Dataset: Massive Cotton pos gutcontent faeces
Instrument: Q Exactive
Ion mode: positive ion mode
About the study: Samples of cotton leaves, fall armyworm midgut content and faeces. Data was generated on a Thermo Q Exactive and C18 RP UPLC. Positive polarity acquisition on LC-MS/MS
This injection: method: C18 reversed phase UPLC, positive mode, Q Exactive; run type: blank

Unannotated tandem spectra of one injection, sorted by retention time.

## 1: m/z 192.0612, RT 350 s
mz: 150.0143,148.9770,146.0301,133.0650,132.0037,128.0195,126.9985,110.0091,99.0037,80.9933
RA: 55,9,10,8,16,100,28,28,62,11

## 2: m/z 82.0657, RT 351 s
mz: 82.0659,71.0298,67.9901,62.0245,53.9982,53.0030
RA: 9,100,5,35,8,38

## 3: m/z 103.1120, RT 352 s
mz: 101.0256,100.0248,85.0848,82.0144,80.0350,71.0297,62.0245,60.0451,56.9655
RA: 12,91,7,43,100,79,6,14,12

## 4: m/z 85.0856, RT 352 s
mz: 71.0737,70.9259,69.0705,58.0658
RA: 31,13,100,75

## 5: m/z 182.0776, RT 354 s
mz: 159.0617,158.9723,141.0509,140.9957,140.9616,140.0299,139.9878,122.0195,112.9669,96.9724
RA: 15,7,13,5,8,100,11,8,10,10

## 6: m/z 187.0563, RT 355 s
mz: 164.0404,163.9650,163.9402,159.0617,146.0299,128.0194,119.9754,118.0352,116.9520,100.0248
RA: 16,6,9,5,100,28,17,14,8,8

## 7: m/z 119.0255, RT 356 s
mz: 113.9641,91.0549,72.9378,60.0451
RA: 22,6,6,100

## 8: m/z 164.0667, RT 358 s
mz: 146.0298,141.0509,141.0331,140.0299,123.0404,122.0195,118.0351,104.0089,100.0248,82.0144
RA: 10,16,5,8,5,100,19,9,43,19

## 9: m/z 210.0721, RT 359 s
mz: 208.0141,204.9757,190.0038,186.9651,176.9809,168.0247,164.0404,146.0299,140.0299,128.0196
RA: 40,12,19,80,9,30,20,100,13,30

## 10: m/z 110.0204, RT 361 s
mz: 87.0046,77.9994
RA: 100,79

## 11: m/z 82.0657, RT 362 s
mz: 71.0298,68.0875,62.0246,54.9692,53.0029,50.9791
RA: 100,5,30,6,25,4

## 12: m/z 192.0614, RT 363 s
mz: 169.0342,166.9875,150.0143,146.0300,128.0195,126.9983,123.9648,110.0090,100.0247,99.0038
RA: 8,8,28,12,100,9,9,30,8,23

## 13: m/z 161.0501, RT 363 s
mz: 161.0503,138.0342,120.0239,119.9573
RA: 28,100,16,7

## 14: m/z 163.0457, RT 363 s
mz: 163.0458,140.0299,122.0195
RA: 74,100,11

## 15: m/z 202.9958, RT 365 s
mz: 180.0183,179.9805,162.0074,151.9853,143.9969,133.9748,116.0022,102.9705,97.9919,84.9603
RA: 9,11,92,7,84,60,6,9,13,100

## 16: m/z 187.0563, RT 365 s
mz: 181.9509,164.0403,163.9404,146.0299,128.9510,128.0195,119.9754,118.0352,105.9352,55.9351
RA: 12,19,21,100,12,26,14,13,8,7

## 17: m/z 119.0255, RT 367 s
mz: 113.9641,89.9641,72.9377,71.9583,60.0451,53.0067
RA: 64,7,9,4,100,4

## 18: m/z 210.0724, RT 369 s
mz: 208.0141,204.9757,190.0036,186.9650,176.9810,164.0405,146.0299,144.9614,128.0196,118.0355
RA: 38,8,9,100,14,19,89,9,25,11

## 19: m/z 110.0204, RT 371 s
mz: 87.0046,77.9994
RA: 100,82

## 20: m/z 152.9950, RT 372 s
mz: 148.0273,130.0170,129.9791,112.0065,111.9687,107.0859,102.0222,89.0024,84.0118,70.9424
RA: 16,100,25,28,71,10,34,19,20,26

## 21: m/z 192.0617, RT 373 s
mz: 169.0348,168.9400,166.9873,150.0147,148.9768,146.0298,128.0194,110.0090,100.0249,82.0144
RA: 6,6,10,6,11,14,100,28,7,6

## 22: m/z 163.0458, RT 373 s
mz: 163.0458,140.0298,122.0194
RA: 77,100,12

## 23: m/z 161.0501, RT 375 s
mz: 161.0501,138.0342,120.0238,119.9573
RA: 26,100,14,9

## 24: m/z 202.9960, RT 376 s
mz: 180.0184,179.9804,174.9768,162.0074,161.9694,143.9970,133.9749,102.9706,97.9920,84.9603
RA: 7,14,8,94,7,93,63,11,10,100

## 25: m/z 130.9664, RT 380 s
mz: 130.9668,125.9614,107.9508,97.0102,89.9403,88.0238,88.0049,79.0185,78.9995,68.9527
RA: 13,8,18,15,19,20,100,29,13,8

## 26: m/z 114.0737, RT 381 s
mz: 91.0580,91.0012,90.9482,73.0475,72.9378,71.0299,62.0244
RA: 100,13,14,87,47,11,7

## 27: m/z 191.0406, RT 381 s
mz: 168.0247,167.9771,167.9509,150.0143,149.9405,140.0299,139.9822,113.9640,105.9634,74.0971
RA: 100,20,18,29,10,51,8,11,22,7

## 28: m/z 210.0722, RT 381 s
mz: 208.0141,204.9752,190.0035,186.9650,176.9810,166.9873,164.0403,148.9768,146.0299,128.0196
RA: 24,8,7,100,15,5,13,6,82,29

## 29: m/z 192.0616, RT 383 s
mz: 169.0347,168.9831,166.9877,160.0511,151.0355,148.9770,146.0298,128.0195,110.0091,82.0144
RA: 6,8,9,12,6,9,11,100,25,7

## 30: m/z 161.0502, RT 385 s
mz: 161.0503,138.0343,120.0238,119.9574
RA: 34,100,13,8

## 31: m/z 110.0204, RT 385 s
mz: 87.0046,77.9994
RA: 100,82

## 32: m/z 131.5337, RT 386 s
mz: 122.0195,115.9643,100.0106,99.0039,97.0098,88.0238,88.0048,79.0185,56.9655
RA: 53,11,4,28,17,28,100,31,5

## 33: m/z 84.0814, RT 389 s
mz: 84.0813,70.9507,56.0502,53.0029
RA: 100,35,47,35

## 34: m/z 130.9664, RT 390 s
mz: 130.9665,125.9612,107.9509,97.0101,89.9404,88.0237,88.0048,79.0185,78.9996,71.9300
RA: 21,12,19,12,20,23,100,25,15,11

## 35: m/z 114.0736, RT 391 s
mz: 100.0063,91.0579,91.0013,90.9483,73.0474,72.9378,71.0298
RA: 4,100,12,11,86,29,13

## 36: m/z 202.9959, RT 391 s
mz: 179.9804,174.9765,162.0074,161.9695,143.9969,135.9903,133.9748,102.9706,97.9920,84.9603
RA: 17,10,72,7,79,7,80,8,11,100

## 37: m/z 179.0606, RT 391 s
mz: 179.0607,169.9772,161.0500,155.9745,146.9614,138.9927,138.0340,128.9510,88.9688,55.9350
RA: 100,8,6,7,17,8,4,43,4,4

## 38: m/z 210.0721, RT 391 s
mz: 208.0140,204.9755,186.9651,176.9808,164.0403,146.0299,144.9611,141.9749,128.0196,118.0351
RA: 18,10,100,10,14,80,5,5,22,6

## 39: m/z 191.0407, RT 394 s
mz: 168.0248,167.9901,167.9772,167.9509,150.0143,140.0298,139.9823,122.0195,113.9640,105.9634
RA: 100,8,22,9,35,58,9,8,18,30

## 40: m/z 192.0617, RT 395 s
mz: 169.0349,168.9406,166.9877,148.9772,146.0301,128.0195,123.9646,110.0091,100.0250,82.0144
RA: 8,7,9,11,10,100,9,35,5,6

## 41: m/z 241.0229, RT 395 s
mz: 241.0231,218.0072,199.9966,181.9865
RA: 5,96,100,4

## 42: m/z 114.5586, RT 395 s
mz: 92.0611,92.0574,91.0579,91.0010,74.0470,73.0474,71.0297,69.0704,62.0245,59.9861
RA: 6,16,100,9,8,73,35,10,14,5

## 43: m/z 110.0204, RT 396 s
mz: 87.0046,77.9994
RA: 100,81

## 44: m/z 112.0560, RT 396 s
mz: 98.0078,89.0402,89.0025,88.0048,80.0350,79.9973
RA: 15,7,100,5,8,9

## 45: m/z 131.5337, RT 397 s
mz: 122.0195,115.9645,99.0037,97.0101,88.0237,88.0049,80.9932,79.0185,78.9997,70.0134
RA: 45,12,21,9,21,100,6,28,14,5

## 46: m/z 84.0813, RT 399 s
mz: 84.0813,56.0503,53.0030,51.0226
RA: 100,73,38,34

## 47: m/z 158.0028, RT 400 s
mz: 158.0027,125.0028,116.9677,115.9644,106.9924,97.0080,78.9976
RA: 6,100,4,5,86,21,12

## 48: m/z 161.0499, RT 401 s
mz: 161.0503,138.0342,120.0239,119.9573
RA: 31,100,15,8

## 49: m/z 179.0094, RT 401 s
mz: 164.0737,163.0458,161.0502,140.9909,140.0298,139.9880,139.9633,116.9722,111.9687,98.9618
RA: 14,100,11,12,41,40,14,82,44,12

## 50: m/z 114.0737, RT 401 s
mz: 91.0579,91.0011,90.9482,73.0475,72.9378,71.0298
RA: 100,9,7,88,34,12

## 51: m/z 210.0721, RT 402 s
mz: 208.0138,204.9743,186.9651,176.9804,169.0451,164.0402,158.9707,146.0300,141.9750,128.0193
RA: 23,9,100,11,6,13,7,78,6,23

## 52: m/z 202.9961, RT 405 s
mz: 179.9803,174.9769,162.0074,151.9854,143.9969,133.9747,116.0021,102.9706,97.9918,84.9603
RA: 23,10,97,10,100,83,9,10,9,94

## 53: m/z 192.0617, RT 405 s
mz: 169.0342,168.9400,166.9872,148.9770,146.0299,128.0195,123.9645,110.0092,100.0248,82.0142
RA: 5,6,7,7,10,100,5,23,7,6

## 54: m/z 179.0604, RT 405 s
mz: 179.0608,169.9775,161.0502,155.9749,146.9615,138.9926,128.9510,114.9718,88.9689,55.9351
RA: 100,12,8,15,24,8,69,8,7,9

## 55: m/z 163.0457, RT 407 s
mz: 163.0458,140.0298,138.0343,122.0194
RA: 72,100,4,10

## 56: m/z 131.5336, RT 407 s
mz: 122.0194,115.9644,104.0094,99.0038,97.0102,88.0237,88.0048,79.0184,78.9995,60.0010
RA: 43,17,5,16,14,32,100,39,13,4

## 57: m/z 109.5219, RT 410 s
mz: 87.0046,77.9994
RA: 100,77

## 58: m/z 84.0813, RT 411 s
mz: 84.0812,64.9883,57.0645,56.0501
RA: 100,39,39,87

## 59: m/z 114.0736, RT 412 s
mz: 91.0579,91.0011,90.9482,73.0474,72.9378,71.0297
RA: 100,9,7,77,21,11

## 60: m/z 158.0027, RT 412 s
mz: 130.0080,125.0028,116.9677,115.9643,106.9924,97.0081,78.9976
RA: 4,100,5,4,79,18,13

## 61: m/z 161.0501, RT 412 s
mz: 161.0503,138.0342,120.0239,119.9575
RA: 29,100,15,11

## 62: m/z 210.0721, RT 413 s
mz: 208.0143,204.9757,190.0042,186.9651,176.9808,166.0389,164.0406,157.0336,146.0299,128.0195
RA: 11,12,7,100,13,14,11,16,84,25

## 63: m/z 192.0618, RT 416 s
mz: 168.9836,166.9875,151.0355,148.9773,146.0298,128.0196,123.9648,110.0092,100.0247,86.9935
RA: 4,7,8,7,13,100,7,35,6,5

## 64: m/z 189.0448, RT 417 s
mz: 166.0384,166.0293,157.0338,148.0270,148.0186,130.0172,121.9729,118.9495,88.9532,69.0454
RA: 18,100,17,36,81,13,11,8,16,8

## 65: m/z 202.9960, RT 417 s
mz: 179.9801,174.9765,162.0074,143.9970,135.9903,133.9749,126.9558,102.9706,97.9918,84.9603
RA: 13,15,85,90,12,82,14,11,13,100

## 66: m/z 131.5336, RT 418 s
mz: 122.0196,116.9724,115.9644,104.0091,99.0037,97.0103,88.0237,88.0049,79.0186,78.9996
RA: 41,5,10,6,16,21,19,100,27,18

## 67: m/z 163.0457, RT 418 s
mz: 163.0458,140.0299,138.0343,122.0195
RA: 80,100,4,12

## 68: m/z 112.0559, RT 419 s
mz: 98.0078,89.0402,89.0025,88.0046,80.0349,79.9973
RA: 17,7,100,4,7,10

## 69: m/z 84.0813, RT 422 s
mz: 84.0815,72.0283,56.0502
RA: 100,25,36

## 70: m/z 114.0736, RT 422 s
mz: 114.0737,91.0579,91.0011,73.0475,72.9378,71.0298
RA: 6,100,11,81,18,10

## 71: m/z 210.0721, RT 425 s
mz: 208.0139,204.9757,186.9651,176.9806,166.9876,164.0402,158.9701,146.0298,128.0195,118.0353
RA: 12,10,100,10,5,12,5,75,17,7

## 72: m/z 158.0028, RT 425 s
mz: 158.0032,125.0028,116.9677,115.9644,106.9924,97.0081,78.9976
RA: 5,100,5,6,74,18,9

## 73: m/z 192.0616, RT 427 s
mz: 168.9400,166.9876,151.0352,148.9770,146.0299,128.0194,123.9646,110.0090,100.0246,82.0143
RA: 7,8,6,8,11,100,7,32,7,8

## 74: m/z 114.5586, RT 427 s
mz: 92.0609,92.0575,91.0579,91.0011,74.0508,74.0470,73.0474,71.0298,69.0705,62.0244
RA: 8,13,100,9,6,12,85,44,7,16

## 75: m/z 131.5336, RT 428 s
mz: 122.0195,116.9721,115.9643,99.0037,97.0099,88.0237,88.0048,79.0184,78.9996,73.0475
RA: 36,7,12,14,12,16,100,30,20,6

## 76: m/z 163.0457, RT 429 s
mz: 163.0458,140.0298,122.0194
RA: 76,100,13

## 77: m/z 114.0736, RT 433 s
mz: 91.0579,91.0011,90.9482,73.0474,72.9377,71.0297,62.0244
RA: 100,9,5,80,15,16,7

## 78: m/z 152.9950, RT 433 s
mz: 130.0170,129.9790,117.9597,112.0066,111.9687,102.0222,89.0025,84.0118,79.9973,70.9424
RA: 100,14,13,33,50,33,70,18,20,17

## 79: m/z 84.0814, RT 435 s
mz: 84.0814,79.9181,69.9122,66.9148,56.0502,52.9461
RA: 100,33,32,34,95,31

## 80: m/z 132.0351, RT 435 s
mz: 122.0196,115.9644,99.0038,97.0103,91.0580,89.0025,88.0237,88.0048,79.9973,79.0185
RA: 85,11,27,14,11,84,23,100,11,23

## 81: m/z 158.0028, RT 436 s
mz: 125.0028,116.9676,115.9643,106.9924,97.0082,78.9977
RA: 100,5,5,78,18,13

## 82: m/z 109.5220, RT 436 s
mz: 87.0046,77.9994
RA: 100,78

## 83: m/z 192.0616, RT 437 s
mz: 166.9875,151.0354,148.9771,146.0298,128.0195,123.9646,110.0090,100.0250,82.0144
RA: 6,5,4,11,100,6,29,8,6

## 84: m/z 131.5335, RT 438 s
mz: 122.0195,116.9724,115.9642,99.0036,97.0101,91.0579,88.0238,88.0048,79.0186,78.9995
RA: 37,5,10,14,18,6,16,100,18,18

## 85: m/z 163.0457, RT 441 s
mz: 163.0458,140.0299,139.9819,122.0195
RA: 76,100,4,11

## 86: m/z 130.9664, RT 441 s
mz: 130.9665,115.9644,107.9508,97.0103,89.9404,88.0237,88.0048,79.0184,78.9995,71.9301
RA: 13,10,17,23,21,13,100,21,10,9

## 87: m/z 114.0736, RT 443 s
mz: 114.0736,91.0579,91.0011,73.0475,72.9379,71.0298,62.0245
RA: 6,100,5,91,14,12,4

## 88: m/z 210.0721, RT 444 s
mz: 208.0144,204.9756,186.9651,176.9807,164.0403,146.0299,128.0195,118.0354,100.0249
RA: 9,7,100,11,6,58,16,5,4

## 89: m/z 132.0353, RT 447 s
mz: 122.0196,100.0144,99.0037,98.0078,97.0103,89.0025,88.0236,88.0048,79.0185,78.9996
RA: 73,10,31,12,14,65,16,100,24,16

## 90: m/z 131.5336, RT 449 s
mz: 122.0195,115.9643,104.0090,99.0036,97.0099,91.0578,88.0237,88.0048,79.0185,78.9995
RA: 32,11,4,9,10,5,13,100,19,15

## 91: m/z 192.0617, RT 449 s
mz: 166.9877,151.0354,146.0298,128.0195,123.9647,110.0091,100.0248,82.0143
RA: 5,7,12,100,7,28,6,5

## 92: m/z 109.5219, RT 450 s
mz: 87.0046,77.9994
RA: 100,75

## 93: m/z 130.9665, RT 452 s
mz: 130.9667,125.9611,115.9643,107.9509,97.0103,89.9404,88.0238,88.0048,79.0184,78.9997
RA: 7,8,12,11,22,19,17,100,23,8

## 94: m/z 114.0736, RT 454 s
mz: 114.0736,91.0579,91.0013,73.0475,72.9378,71.0297,62.0245
RA: 6,100,9,82,11,9,5

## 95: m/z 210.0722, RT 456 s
mz: 208.0139,204.9756,193.0709,186.9651,176.9809,169.0459,164.0406,146.0300,128.0196
RA: 9,6,4,100,12,4,11,67,20

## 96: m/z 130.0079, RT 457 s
mz: 130.0085,120.0239,106.9923,102.0135,97.0081,85.0073,78.9976,60.9873
RA: 5,32,5,6,100,5,31,6

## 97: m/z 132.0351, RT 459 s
mz: 122.0195,115.9642,99.0036,98.0076,97.0098,91.0579,89.0025,88.0237,88.0048,79.0184
RA: 60,11,25,10,13,11,56,15,100,16

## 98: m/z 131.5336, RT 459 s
mz: 122.0195,116.9722,115.9646,99.0039,97.0101,91.0579,88.0237,88.0048,79.0185,78.9995
RA: 30,4,12,13,17,5,21,100,21,16

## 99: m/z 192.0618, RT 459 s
mz: 168.9402,151.0352,146.0299,128.0196,123.9646,110.0091,100.0247,86.9932,82.0144
RA: 5,7,12,100,6,27,5,5,6

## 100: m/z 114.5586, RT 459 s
mz: 92.0612,92.0574,91.0579,91.0011,74.0508,74.0470,73.0475,72.0816,71.0298,62.0245
RA: 7,16,100,7,8,11,93,4,46,11
